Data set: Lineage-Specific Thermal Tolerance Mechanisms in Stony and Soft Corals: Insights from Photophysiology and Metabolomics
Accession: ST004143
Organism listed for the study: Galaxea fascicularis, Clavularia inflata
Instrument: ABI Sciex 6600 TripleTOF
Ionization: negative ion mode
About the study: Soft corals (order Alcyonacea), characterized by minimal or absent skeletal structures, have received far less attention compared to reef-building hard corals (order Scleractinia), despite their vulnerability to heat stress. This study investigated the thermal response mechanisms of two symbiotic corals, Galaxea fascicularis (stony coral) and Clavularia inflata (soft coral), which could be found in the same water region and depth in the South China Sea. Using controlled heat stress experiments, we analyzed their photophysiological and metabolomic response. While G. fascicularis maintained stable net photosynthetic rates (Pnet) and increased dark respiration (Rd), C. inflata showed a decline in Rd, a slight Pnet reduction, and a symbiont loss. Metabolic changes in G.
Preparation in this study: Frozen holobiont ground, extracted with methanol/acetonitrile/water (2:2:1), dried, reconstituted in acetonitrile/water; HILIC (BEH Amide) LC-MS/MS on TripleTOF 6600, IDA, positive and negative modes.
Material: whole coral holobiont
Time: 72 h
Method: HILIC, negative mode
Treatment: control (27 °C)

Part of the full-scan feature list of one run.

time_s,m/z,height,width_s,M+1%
228,1139.686,5.0e3,3,51
228,264.968,3.8e3,6,-
228,1137.667,2.3e3,3,45
229,236.066,7.3e3,2,-
229,1051.636,2.3e4,2,61
229,1111.655,2.0e4,4,60
229,387.222,5.5e3,7,12
229,622.262,5.2e3,4,22
229,606.285,5.0e3,5,38
229,147.029,4.9e3,8,-
229,196.062,4.6e3,4,-
229,546.276,3.4e3,5,33
229,470.294,3.3e3,4,17
229,1081.787,3.2e3,4,51
229,143.045,3.0e3,6,-
229,205.084,2.9e3,8,-
229,1109.639,2.8e3,3,49
229,691.353,2.7e3,4,32
229,294.980,2.7e3,5,-
229,242.077,2.7e3,6,-
229,265.048,2.3e3,5,-
230,166.053,1.2e4,6,-
230,689.334,8.6e3,4,39
230,627.347,8.3e3,3,-
230,106.980,4.0e3,7,-
230,338.075,2.6e3,6,27
231,182.048,4.2e4,6,6
231,522.280,3.0e4,4,23
231,601.353,8.0e3,3,26
231,136.991,6.8e3,6,-
231,141.016,6.0e3,52,-
231,259.059,3.7e3,6,-
231,304.052,2.2e3,5,-
231,211.028,2.2e3,5,-
231,1085.639,1.3e4,3,50
231,619.308,1.1e4,5,35
231,1025.621,1.0e4,4,51
231,643.286,9.7e3,2,25
231,1083.625,6.0e3,3,51
231,1023.610,4.6e3,3,48
